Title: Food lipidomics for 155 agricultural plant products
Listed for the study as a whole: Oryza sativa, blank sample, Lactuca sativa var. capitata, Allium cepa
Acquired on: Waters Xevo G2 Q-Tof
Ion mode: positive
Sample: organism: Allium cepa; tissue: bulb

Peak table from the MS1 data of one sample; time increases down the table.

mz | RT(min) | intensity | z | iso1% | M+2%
422.313 | 3.08 | 3.8e2 | - | - | -
113.135 | 3.08 | 3.3e2 | - | - | -
600.411 | 3.09 | 6.0e2 | - | - | -
803.550 | 3.09 | 5.7e2 | - | - | -
301.216 | 3.09 | 2.8e2 | - | - | -
600.420 | 3.10 | 6.6e2 | - | - | -
430.232 | 3.10 | 6.2e2 | - | - | -
803.532 | 3.10 | 5.4e2 | - | - | -
191.069 | 3.11 | 7.3e2 | - | - | -
422.328 | 3.11 | 3.6e2 | - | - | -
690.518 | 3.11 | 3.3e2 | - | - | -
139.043 | 3.11 | 2.6e2 | - | - | -
429.239 | 3.12 | 7.5e2 | - | - | -
567.437 | 3.12 | 7.0e2 | - | - | -
449.339 | 3.12 | 6.1e2 | - | - | -
150.026 | 3.13 | 8.9e2 | - | - | -
796.529 | 3.13 | 7.6e2 | - | - | -
567.454 | 3.13 | 4.7e2 | - | - | -
788.553 | 3.13 | 3.0e2 | 1 | 78 | -
796.568 | 3.14 | 4.7e2 | 1 | 63 | -
436.348 | 3.14 | 2.8e2 | - | - | -
688.486 | 3.15 | 7.5e2 | - | - | -
690.503 | 3.15 | 4.9e2 | - | - | -
780.551 | 3.15 | 4.1e2 | - | - | -
147.066 | 3.15 | 2.8e2 | - | - | -
738.510 | 3.16 | 4.4e2 | - | - | -
712.469 | 3.16 | 4.3e2 | - | - | -
600.415 | 3.16 | 3.6e2 | - | - | -
118.078 | 3.16 | 2.7e2 | - | - | -
396.370 | 3.17 | 7.2e2 | - | - | -
338.337 | 3.17 | 3.7e2 | - | - | -
438.365 | 3.19 | 3.5e2 | - | - | -
118.084 | 3.20 | 4.3e2 | - | - | -
450.338 | 3.20 | 5.2e2 | - | - | -
566.384 | 3.20 | 4.7e2 | - | - | -
688.466 | 3.20 | 3.9e2 | - | - | -
209.081 | 3.20 | 5.8e2 | - | - | -
573.485 | 3.20 | 3.6e2 | - | - | -
129.101 | 3.20 | 3.3e2 | - | - | -
690.498 | 3.20 | 3.0e2 | - | - | -
170.133 | 3.21 | 6.3e2 | - | - | -
393.296 | 3.21 | 3.2e2 | - | - | -
712.489 | 3.21 | 4.7e2 | - | - | -
188.957 | 3.22 | 8.6e2 | - | - | -
800.573 | 3.22 | 3.5e2 | - | - | -
312.318 | 3.22 | 3.0e2 | - | - | -
814.542 | 3.22 | 3.9e2 | - | - | -
710.471 | 3.23 | 4.7e2 | 1 | 44 | -
139.119 | 3.23 | 4.4e2 | - | - | -
797.549 | 3.23 | 4.4e2 | - | - | -
690.517 | 3.23 | 2.7e2 | - | - | -
693.441 | 3.23 | 2.8e2 | - | - | -
384.378 | 3.23 | 5.3e2 | - | - | -
394.330 | 3.23 | 3.4e2 | - | - | -
788.542 | 3.23 | 2.6e2 | - | - | -
118.085 | 3.24 | 6.9e2 | - | - | -
150.028 | 3.24 | 3.8e2 | - | - | -
394.337 | 3.24 | 3.2e2 | - | - | -
188.963 | 3.24 | 4.9e2 | - | - | -
144.978 | 3.24 | 4.5e2 | - | - | -
581.461 | 3.25 | 5.8e2 | - | - | -
756.558 | 3.25 | 5.2e2 | - | - | -
584.416 | 3.25 | 4.2e2 | - | - | -
712.480 | 3.25 | 3.3e2 | - | - | -
586.408 | 3.25 | 8.2e2 | - | - | -
689.489 | 3.25 | 6.2e2 | - | - | -
796.537 | 3.25 | 5.9e2 | - | - | -
601.381 | 3.25 | 3.4e2 | - | - | -
130.049 | 3.25 | 3.1e2 | - | - | -
791.556 | 3.26 | 6.4e2 | - | - | -
585.393 | 3.26 | 6.3e2 | - | - | -
778.531 | 3.26 | 3.3e2 | - | - | -
711.493 | 3.26 | 2.8e2 | - | - | -
615.503 | 3.27 | 8.0e2 | - | - | -
816.584 | 3.27 | 6.7e2 | - | - | -
581.471 | 3.27 | 5.5e2 | - | - | -
241.204 | 3.27 | 4.2e2 | - | - | -
207.167 | 3.27 | 3.5e2 | - | - | -
438.353 | 3.27 | 2.9e2 | - | - | -
775.532 | 3.28 | 5.8e2 | - | - | -
690.490 | 3.28 | 4.3e2 | - | - | -
776.570 | 3.28 | 3.8e2 | - | - | -
312.327 | 3.28 | 7.1e2 | - | - | -
715.520 | 3.28 | 4.3e2 | - | - | -
814.562 | 3.28 | 3.8e2 | - | - | -
450.345 | 3.28 | 3.8e2 | - | - | -
712.493 | 3.28 | 3.2e2 | - | - | -
817.569 | 3.29 | 9.7e2 | - | - | -
756.550 | 3.29 | 8.6e2 | - | - | -
773.558 | 3.29 | 4.0e2 | - | - | -
688.494 | 3.29 | 7.8e2 | - | - | -
413.265 | 3.29 | 4.3e2 | - | - | -
730.509 | 3.30 | 4.2e2 | - | - | -
219.175 | 3.30 | 3.8e2 | - | - | -
690.503 | 3.30 | 2.6e2 | - | - | -
802.567 | 3.31 | 8.1e2 | - | - | -
818.570 | 3.31 | 5.7e2 | - | - | -
792.567 | 3.31 | 2.8e2 | - | - | -
156.113 | 3.31 | 2.7e2 | - | - | -
149.934 | 3.31 | 6.7e2 | - | - | -
715.505 | 3.31 | 4.3e2 | - | - | -
776.544 | 3.31 | 3.5e2 | - | - | -
129.100 | 3.31 | 2.8e2 | - | - | -
391.787 | 3.32 | 4.7e2 | - | - | -
321.318 | 3.33 | 8.4e2 | - | - | -
799.543 | 3.33 | 4.8e2 | - | - | -
756.543 | 3.34 | 6.5e2 | - | - | -
566.385 | 3.34 | 3.7e2 | - | - | -
360.327 | 3.34 | 3.6e2 | - | - | -
371.311 | 3.34 | 2.7e2 | - | - | -
715.497 | 3.35 | 2.8e2 | - | - | -
773.544 | 3.36 | 7.3e2 | - | - | -
566.375 | 3.36 | 4.3e2 | - | - | -
392.277 | 3.37 | 9.5e2 | - | - | -
615.394 | 3.37 | 8.2e2 | - | - | -
802.594 | 3.37 | 7.8e2 | - | - | -
741.531 | 3.37 | 3.2e2 | - | - | -
756.517 | 3.38 | 7.4e2 | - | - | -
616.412 | 3.38 | 5.3e2 | - | - | -
1171.931 | 3.40 | 6.4e2 | - | - | -
1172.918 | 3.40 | 5.9e2 | - | - | -
710.465 | 3.41 | 5.2e2 | - | - | -
567.420 | 3.41 | 3.4e2 | - | - | -
1089.948 | 3.41 | 3.3e2 | - | - | -
730.479 | 3.43 | 4.8e2 | - | - | -
693.438 | 3.43 | 3.2e2 | - | - | -
792.569 | 3.43 | 2.9e2 | - | - | -
1089.619 | 3.44 | 4.7e2 | - | - | -
279.155 | 3.44 | 8.2e2 | - | - | -
420.324 | 3.44 | 7.2e2 | - | - | -
1089.783 | 3.44 | 4.9e2 | - | - | -
118.089 | 3.45 | 4.8e2 | - | - | -
414.432 | 3.45 | 4.4e2 | - | - | -
756.521 | 3.45 | 3.8e2 | - | - | -
1307.547 | 3.45 | 3.0e2 | - | - | -
147.930 | 3.45 | 8.1e2 | - | - | -
1056.676 | 3.45 | 4.7e2 | 1 | 55 | -
327.243 | 3.45 | 3.4e2 | - | - | -
686.509 | 3.46 | 2.7e2 | - | - | -
713.491 | 3.47 | 8.7e2 | - | - | -
802.594 | 3.47 | 3.8e2 | - | - | -
782.576 | 3.47 | 2.6e2 | - | - | -
420.317 | 3.48 | 7.6e2 | - | - | -
209.076 | 3.48 | 6.5e2 | - | - | -
420.341 | 3.49 | 7.0e2 | - | - | -
690.513 | 3.49 | 4.9e2 | - | - | -
741.527 | 3.49 | 7.4e2 | - | - | -
322.263 | 3.49 | 3.3e2 | - | - | -
613.491 | 3.50 | 4.5e2 | - | - | -
775.572 | 3.50 | 4.3e2 | - | - | -
720.546 | 3.50 | 4.1e2 | - | - | -
716.533 | 3.50 | 2.8e2 | - | - | -
1089.441 | 3.50 | 2.8e2 | - | - | -
556.500 | 3.50 | 6.8e2 | - | - | -
567.410 | 3.50 | 4.2e2 | - | - | -
976.540 | 3.50 | 4.2e2 | - | - | -
322.772 | 3.50 | 3.5e2 | - | - | -
1043.486 | 3.50 | 2.6e2 | - | - | -
420.311 | 3.51 | 5.3e2 | - | - | -
407.364 | 3.51 | 4.3e2 | - | - | -
566.396 | 3.51 | 3.5e2 | - | - | -
684.554 | 3.51 | 3.1e2 | - | - | -
834.528 | 3.51 | 7.7e2 | 1 | 70 | -
775.545 | 3.51 | 4.4e2 | - | - | -
614.486 | 3.51 | 3.5e2 | - | - | -
507.400 | 3.51 | 3.5e2 | - | - | -
393.284 | 3.51 | 3.3e2 | - | - | -
571.457 | 3.52 | 5.2e2 | - | - | -
668.533 | 3.52 | 4.8e2 | - | - | -
711.489 | 3.52 | 3.4e2 | - | - | -
688.473 | 3.52 | 8.4e2 | - | - | -
279.165 | 3.52 | 6.1e2 | - | - | -
975.543 | 3.52 | 5.4e2 | 1 | 52 | -
957.613 | 3.52 | 4.6e2 | - | - | -
167.037 | 3.53 | 6.2e2 | - | - | -
690.508 | 3.53 | 5.3e2 | - | - | -
684.539 | 3.53 | 2.8e2 | - | - | -
673.473 | 3.53 | 2.7e2 | - | - | -
774.560 | 3.53 | 8.0e2 | - | - | -
741.512 | 3.53 | 6.6e2 | - | - | -
861.564 | 3.53 | 5.2e2 | - | - | -
683.572 | 3.53 | 3.1e2 | - | - | -
445.364 | 3.53 | 3.0e2 | - | - | -
392.284 | 3.53 | 9.7e2 | - | - | -
851.545 | 3.53 | 9.3e2 | - | - | -
961.566 | 3.53 | 7.4e2 | - | - | -
801.582 | 3.53 | 7.0e2 | - | - | -
798.562 | 3.53 | 6.7e2 | 1 | 70 | -
855.483 | 3.53 | 5.7e2 | - | - | -
399.348 | 3.53 | 4.6e2 | - | - | -
688.487 | 3.54 | 9.0e2 | - | - | -
712.513 | 3.54 | 4.2e2 | 1 | 55 | -
834.512 | 3.54 | 8.3e2 | - | - | -
712.543 | 3.54 | 4.2e2 | - | - | -
756.557 | 3.54 | 3.7e2 | - | - | -
758.546 | 3.54 | 3.4e2 | - | - | -
740.541 | 3.55 | 5.2e2 | - | - | -
711.466 | 3.55 | 3.5e2 | - | - | -
691.517 | 3.55 | 3.2e2 | - | - | -
533.424 | 3.55 | 3.0e2 | - | - | -
170.129 | 3.55 | 7.9e2 | - | - | -
740.484 | 3.55 | 2.9e2 | - | - | -
599.504 | 3.56 | 7.2e2 | - | - | -
774.544 | 3.56 | 6.4e2 | - | - | -
689.507 | 3.56 | 3.3e2 | - | - | -
859.526 | 3.57 | 7.0e2 | - | - | -
642.508 | 3.57 | 3.8e2 | - | - | -
744.567 | 3.57 | 3.8e2 | - | - | -
574.502 | 3.57 | 2.9e2 | - | - | -
207.158 | 3.57 | 5.5e2 | - | - | -
241.204 | 3.57 | 4.2e2 | - | - | -
279.155 | 3.58 | 6.9e2 | - | - | -
960.564 | 3.58 | 3.4e2 | - | - | -
129.102 | 3.58 | 4.8e2 | - | - | -
671.461 | 3.58 | 3.0e2 | - | - | -
712.476 | 3.58 | 3.3e2 | - | - | -
756.574 | 3.58 | 2.6e2 | - | - | -
171.145 | 3.59 | 5.7e2 | - | - | -
860.530 | 3.59 | 3.8e2 | - | - | -
683.524 | 3.59 | 5.7e2 | - | - | -
118.086 | 3.60 | 6.0e2 | - | - | -
167.034 | 3.60 | 5.1e2 | - | - | -
568.432 | 3.60 | 4.7e2 | - | - | -
702.536 | 3.60 | 2.7e2 | - | - | -
640.509 | 3.60 | 7.0e2 | 1 | 54 | -
574.494 | 3.60 | 5.7e2 | - | - | -
802.590 | 3.60 | 2.8e2 | - | - | -
738.512 | 3.60 | 2.7e2 | - | - | -
573.477 | 3.61 | 9.2e2 | - | - | -
722.517 | 3.61 | 8.0e2 | - | - | -
693.461 | 3.61 | 5.5e2 | - | - | -
279.162 | 3.61 | 3.6e2 | - | - | -
701.543 | 3.61 | 9.0e2 | - | - | -
392.291 | 3.61 | 5.9e2 | - | - | -
689.498 | 3.61 | 3.1e2 | - | - | -
399.344 | 3.61 | 5.8e2 | - | - | -
779.502 | 3.61 | 3.4e2 | - | - | -
864.555 | 3.62 | 6.8e2 | 1 | 64 | -
129.101 | 3.62 | 4.5e2 | - | - | -
567.402 | 3.62 | 2.7e2 | - | - | -
762.533 | 3.62 | 7.4e2 | 1 | 45 | -
558.510 | 3.62 | 7.0e2 | 1 | 27 | -
745.506 | 3.62 | 5.4e2 | - | - | -
419.311 | 3.62 | 3.9e2 | - | - | -
339.347 | 3.62 | 3.3e2 | - | - | -
848.532 | 3.62 | 3.3e2 | - | - | -
710.490 | 3.62 | 3.0e2 | - | - | -
775.574 | 3.62 | 2.8e2 | - | - | -
799.544 | 3.62 | 2.7e2 | - | - | -
188.960 | 3.63 | 9.8e2 | - | - | -
762.519 | 3.63 | 9.4e2 | - | - | -
801.580 | 3.63 | 8.3e2 | - | - | -
190.961 | 3.63 | 7.5e2 | - | - | -
710.471 | 3.63 | 7.2e2 | 1 | 25 | -
170.127 | 3.63 | 6.6e2 | - | - | -
566.410 | 3.63 | 5.7e2 | - | - | -
738.574 | 3.63 | 3.4e2 | - | - | -
763.507 | 3.63 | 5.4e2 | - | - | -
631.487 | 3.64 | 5.8e2 | - | - | -
1487.084 | 3.65 | 8.3e2 | - | - | -
771.518 | 3.65 | 6.4e2 | - | - | -
770.510 | 3.65 | 5.5e2 | - | - | -
837.636 | 3.65 | 3.6e2 | - | - | -
1475.114 | 3.65 | 2.6e2 | - | - | -
666.511 | 3.66 | 7.4e2 | - | - | -
828.595 | 3.66 | 4.3e2 | - | - | -
392.295 | 3.66 | 4.0e2 | - | - | -
667.545 | 3.66 | 3.4e2 | - | - | -
712.488 | 3.67 | 4.6e2 | - | - | -
788.568 | 3.67 | 2.7e2 | - | - | -
717.528 | 3.68 | 6.1e2 | - | - | -
963.591 | 3.68 | 3.9e2 | - | - | -
842.590 | 3.68 | 3.9e2 | - | - | -
392.279 | 3.68 | 3.5e2 | - | - | -
727.534 | 3.68 | 3.1e2 | - | - | -
724.521 | 3.69 | 7.3e2 | - | - | -
308.302 | 3.69 | 4.9e2 | - | - | -
760.560 | 3.69 | 2.8e2 | - | - | -
597.497 | 3.69 | 2.8e2 | - | - | -
772.602 | 3.76 | 7.8e2 | - | - | -
717.553 | 3.76 | 7.4e2 | - | - | -
601.518 | 3.76 | 7.2e2 | - | - | -
861.551 | 3.76 | 5.8e2 | - | - | -
757.550 | 3.76 | 5.8e2 | - | - | -
171.146 | 3.76 | 3.8e2 | - | - | -
773.623 | 3.76 | 3.6e2 | - | - | -
774.584 | 3.76 | 2.7e2 | - | - | -
748.531 | 3.77 | 8.2e2 | - | - | -
1429.076 | 3.77 | 4.4e2 | - | - | -
692.520 | 3.77 | 3.4e2 | - | - | -
279.163 | 3.80 | 5.8e2 | - | - | -
188.957 | 3.84 | 7.5e2 | - | - | -
118.088 | 3.84 | 3.0e2 | - | - | -
731.573 | 3.84 | 2.9e2 | - | - | -
731.536 | 3.85 | 9.2e2 | - | - | -
667.563 | 3.85 | 8.0e2 | - | - | -
700.520 | 3.85 | 7.8e2 | - | - | -
339.289 | 3.85 | 5.7e2 | - | - | -
802.604 | 3.85 | 4.2e2 | - | - | -
712.492 | 3.86 | 9.4e2 | - | - | -
711.486 | 3.86 | 9.2e2 | - | - | -
754.526 | 3.86 | 9.1e2 | - | - | -
553.509 | 3.86 | 6.4e2 | - | - | -
866.586 | 3.86 | 4.0e2 | - | - | -
602.522 | 3.86 | 3.0e2 | - | - | -
338.343 | 3.88 | 4.1e2 | - | - | -
727.528 | 3.88 | 3.7e2 | - | - | -
774.603 | 3.90 | 7.3e2 | - | - | -
819.399 | 3.90 | 3.3e2 | - | - | -
850.460 | 3.90 | 3.1e2 | - | - | -
727.562 | 3.90 | 3.1e2 | - | - | -
556.528 | 3.90 | 2.8e2 | - | - | -
690.500 | 3.91 | 6.4e2 | - | - | -
761.584 | 3.91 | 3.5e2 | - | - | -
800.600 | 3.93 | 6.5e2 | - | - | -
279.152 | 3.93 | 4.4e2 | - | - | -
801.571 | 3.94 | 6.4e2 | - | - | -
170.125 | 3.94 | 6.0e2 | - | - | -
883.428 | 3.94 | 5.4e2 | - | - | -
391.297 | 3.94 | 5.1e2 | - | - | -
808.601 | 3.94 | 4.4e2 | - | - | -
760.508 | 3.94 | 4.0e2 | - | - | -
815.525 | 3.94 | 3.9e2 | - | - | -
800.558 | 3.98 | 7.1e2 | - | - | -
805.549 | 3.98 | 6.7e2 | - | - | -
147.928 | 4.01 | 6.6e2 | - | - | -
784.459 | 4.01 | 6.6e2 | - | - | -
763.516 | 4.01 | 4.2e2 | - | - | -
769.563 | 4.01 | 4.0e2 | - | - | -
1485.064 | 4.01 | 3.8e2 | - | - | -
1454.021 | 4.01 | 3.2e2 | - | - | -
207.157 | 4.01 | 2.7e2 | - | - | -
689.488 | 4.03 | 4.3e2 | - | - | -
710.474 | 4.03 | 3.4e2 | - | - | -
747.531 | 4.03 | 3.1e2 | - | - | -
1454.068 | 4.03 | 2.8e2 | - | - | -
955.570 | 4.06 | 8.3e2 | - | - | -
783.388 | 4.06 | 5.1e2 | - | - | -
690.523 | 4.11 | 4.7e2 | - | - | -
573.479 | 4.11 | 3.2e2 | - | - | -
762.518 | 4.16 | 4.2e2 | - | - | -
1497.087 | 4.18 | 7.6e2 | - | - | -
576.497 | 4.18 | 5.8e2 | - | - | -
774.558 | 4.18 | 4.9e2 | - | - | -
1541.125 | 4.18 | 3.4e2 | - | - | -
1496.052 | 4.20 | 8.0e2 | - | - | -
738.508 | 4.20 | 6.1e2 | - | - | -
576.516 | 4.20 | 5.8e2 | - | - | -
184.075 | 4.23 | 4.3e2 | - | - | -
599.505 | 4.23 | 3.4e2 | - | - | -
601.512 | 4.25 | 8.8e2 | - | - | -
1545.156 | 4.25 | 7.7e2 | - | - | -
1571.161 | 4.25 | 6.0e2 | - | - | -
1458.087 | 4.25 | 4.8e2 | - | - | -
1473.094 | 4.28 | 7.5e2 | - | - | -
690.497 | 4.31 | 9.6e2 | 1 | 27 | -
339.289 | 4.31 | 3.5e2 | - | - | -
715.504 | 4.31 | 2.7e2 | - | - | -
806.575 | 4.34 | 8.9e2 | - | - | -
167.038 | 4.34 | 6.8e2 | - | - | -
710.474 | 4.34 | 6.0e2 | 1 | 56 | -
671.472 | 4.34 | 4.9e2 | - | - | -
794.584 | 4.34 | 3.8e2 | - | - | -
392.280 | 4.37 | 8.9e2 | - | - | -
712.487 | 4.37 | 5.1e2 | - | - | -
775.589 | 4.37 | 4.4e2 | - | - | -
279.156 | 4.39 | 3.2e2 | - | - | -
811.604 | 4.42 | 8.7e2 | - | - | -
672.455 | 4.42 | 3.3e2 | - | - | -
741.529 | 4.44 | 6.2e2 | - | - | -
207.160 | 4.44 | 4.9e2 | - | - | -
578.523 | 4.44 | 3.9e2 | - | - | -
170.131 | 4.46 | 5.2e2 | - | - | -
760.352 | 4.46 | 4.7e2 | - | - | -
129.102 | 4.48 | 4.5e2 | - | - | -
760.830 | 4.48 | 4.4e2 | - | - | -
761.418 | 4.48 | 2.8e2 | - | - | -
757.551 | 4.48 | 2.8e2 | - | - | -
689.500 | 4.50 | 3.5e2 | - | - | -
1505.136 | 4.53 | 6.5e2 | - | - | -
1504.154 | 4.53 | 6.1e2 | - | - | -
149.930 | 4.53 | 5.3e2 | - | - | -
714.508 | 4.53 | 5.1e2 | - | - | -
671.467 | 4.53 | 2.8e2 | - | - | -
167.032 | 4.55 | 7.2e2 | - | - | -
720.557 | 4.55 | 6.0e2 | - | - | -
845.631 | 4.55 | 3.2e2 | - | - | -
786.483 | 4.60 | 7.2e2 | - | - | -
796.560 | 4.61 | 3.9e2 | - | - | -
796.588 | 4.61 | 3.4e2 | - | - | -
842.655 | 4.61 | 3.1e2 | - | - | -
171.149 | 4.63 | 4.2e2 | - | - | -
818.591 | 4.63 | 3.8e2 | - | - | -
690.475 | 4.63 | 3.7e2 | - | - | -
190.949 | 4.64 | 3.1e2 | - | - | -
712.497 | 4.64 | 2.8e2 | - | - | -
756.555 | 4.65 | 6.5e2 | - | - | -
780.547 | 4.65 | 3.9e2 | - | - | -
671.456 | 4.65 | 3.2e2 | - | - | -
732.550 | 4.65 | 3.1e2 | - | - | -
